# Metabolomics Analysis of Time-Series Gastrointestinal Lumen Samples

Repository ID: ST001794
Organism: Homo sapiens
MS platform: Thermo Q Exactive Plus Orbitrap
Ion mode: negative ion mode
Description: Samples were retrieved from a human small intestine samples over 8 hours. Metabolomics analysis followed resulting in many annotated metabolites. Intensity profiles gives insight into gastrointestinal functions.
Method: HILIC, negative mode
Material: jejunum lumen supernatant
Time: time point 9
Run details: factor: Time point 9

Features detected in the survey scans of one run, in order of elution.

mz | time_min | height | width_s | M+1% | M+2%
112.984 | 2.61 | 4.2e5 | 6 | - | -
239.054 | 2.61 | 1.9e5 | 19 | - | -
184.060 | 2.61 | 9.7e4 | 8 | - | -
144.922 | 2.61 | 6.2e5 | 4 | - | -
89.023 | 2.61 | 4.1e5 | 2 | - | -
89.023 | 2.62 | 3.0e5 | 1 | - | -
61.987 | 2.63 | 5.0e5 | 5 | - | -
181.049 | 2.63 | 1.8e5 | 11 | - | -
173.044 | 2.63 | 1.1e5 | 8 | - | -
98.938 | 2.64 | 1.1e5 | 4 | - | -
89.023 | 2.64 | 3.5e5 | 1 | - | -
258.991 | 2.66 | 1.7e5 | 8 | - | -
225.039 | 2.66 | 9.3e4 | 5 | - | -
166.049 | 2.68 | 5.4e5 | 7 | - | -
277.059 | 2.68 | 3.7e5 | 5 | - | -
279.056 | 2.68 | 1.2e5 | 5 | 12 | -
89.023 | 2.68 | 3.7e5 | 1 | - | -
241.082 | 2.69 | 3.5e5 | 5 | 11 | 3
287.087 | 2.70 | 5.0e5 | 5 | 13 | -
228.050 | 2.70 | 1.2e5 | 6 | 10 | -
112.984 | 2.70 | 3.9e5 | 2 | - | -
246.991 | 2.70 | 3.4e5 | 6 | 9 | 4
240.134 | 2.70 | 1.7e5 | 8 | 14 | -
61.987 | 2.71 | 4.2e5 | 2 | - | -
89.023 | 2.73 | 4.3e5 | 4 | - | -
276.111 | 2.73 | 1.3e5 | 7 | - | -
170.044 | 2.74 | 1.0e5 | 5 | - | -
187.060 | 2.74 | 4.2e5 | 9 | 9 | -
92.926 | 2.76 | 7.7e4 | 21 | - | -
144.922 | 2.76 | 6.1e5 | 1 | - | -
112.984 | 2.76 | 4.0e5 | 4 | - | -
98.938 | 2.76 | 1.1e5 | 7 | - | -
131.033 | 2.78 | 5.6e5 | 1 | - | -
132.866 | 2.79 | 3.7e5 | 7 | - | -
232.975 | 2.79 | 2.0e5 | 5 | 8 | -
89.023 | 2.79 | 4.4e5 | 5 | - | -
112.984 | 2.79 | 3.9e5 | 3 | - | -
157.013 | 2.79 | 9.0e4 | 1 | - | -
98.938 | 2.81 | 1.0e5 | 2 | - | -
202.107 | 2.81 | 1.2e5 | 17 | - | -
113.023 | 2.82 | 4.2e5 | 3 | - | -
160.934 | 2.83 | 1.7e5 | 31 | - | -
219.050 | 2.85 | 4.0e5 | 11 | 10 | -
157.013 | 2.86 | 3.4e5 | 4 | - | -
98.938 | 2.86 | 1.2e5 | 2 | - | -
221.902 | 2.87 | 1.1e5 | 31 | - | -
277.059 | 2.88 | 5.2e5 | 4 | 12 | 33
209.021 | 2.88 | 2.8e5 | 5 | 7 | 31
165.036 | 2.89 | 7.8e4 | 2 | - | -
118.034 | 2.89 | 7.6e4 | 3 | - | -
159.065 | 2.89 | 2.9e5 | 6 | 9 | -
273.061 | 2.89 | 2.7e5 | 6 | 15 | 15
147.065 | 2.89 | 2.2e5 | 4 | - | -
85.003 | 2.89 | 1.2e5 | 97 | - | -
99.007 | 2.89 | 1.1e5 | 11 | - | -
200.055 | 2.90 | 5.0e5 | 6 | 10 | -
130.049 | 2.90 | 3.8e5 | 1 | 13 | -
187.006 | 2.90 | 3.0e5 | 4 | - | -
167.033 | 2.90 | 2.0e5 | 5 | - | -
245.092 | 2.90 | 1.2e5 | 6 | - | -
181.049 | 2.90 | 1.2e5 | 9 | - | -
209.044 | 2.90 | 1.0e5 | 10 | - | -
216.960 | 2.90 | 9.1e4 | 11 | - | -
261.060 | 2.90 | 8.9e4 | 5 | - | -
134.863 | 2.91 | 3.2e5 | 97 | - | -
253.071 | 2.91 | 2.5e5 | 8 | 13 | -
75.007 | 2.91 | 2.2e5 | 9 | - | -
154.013 | 2.91 | 2.1e5 | 8 | - | -
172.956 | 2.91 | 1.7e5 | 6 | - | -
241.071 | 2.91 | 1.6e5 | 8 | - | -
229.514 | 2.91 | 1.2e5 | 5 | - | -
69.033 | 2.91 | 1.1e5 | 4 | - | -
291.105 | 2.91 | 1.1e5 | 5 | - | -
227.055 | 2.91 | 9.8e4 | 9 | - | -
68.994 | 2.91 | 9.4e4 | 12 | - | -
137.059 | 2.91 | 9.1e4 | 4 | - | -
229.071 | 2.91 | 8.9e4 | 9 | - | -
132.866 | 2.92 | 4.8e5 | 12 | - | -
187.940 | 2.92 | 4.7e5 | 18 | - | -
247.998 | 2.92 | 4.6e5 | 4 | - | -
165.018 | 2.92 | 3.3e5 | 11 | - | -
117.035 | 2.92 | 2.6e5 | 5 | - | -
129.018 | 2.92 | 2.2e5 | 14 | - | -
568.293 | 2.92 | 2.1e5 | 5 | 33 | -
271.081 | 2.92 | 1.7e5 | 6 | 14 | -
111.007 | 2.92 | 1.7e5 | 5 | - | -
96.958 | 2.92 | 1.7e5 | 10 | - | -
173.044 | 2.92 | 1.7e5 | 7 | - | -
85.028 | 2.92 | 1.5e5 | 8 | - | -
145.030 | 2.92 | 1.5e5 | 6 | - | -
153.054 | 2.92 | 1.3e5 | 5 | - | -
232.923 | 2.92 | 1.1e5 | 4 | - | -
99.924 | 2.92 | 1.0e5 | 133 | - | -
112.014 | 2.92 | 9.0e4 | 5 | - | -
324.149 | 2.92 | 8.6e4 | 7 | - | -
72.992 | 2.92 | 8.0e4 | 10 | - | -
265.071 | 2.92 | 8.0e4 | 8 | - | -
137.023 | 2.92 | 7.7e4 | 13 | - | -
195.012 | 2.92 | 5.8e5 | 6 | - | -
311.168 | 2.92 | 4.7e5 | 7 | - | -
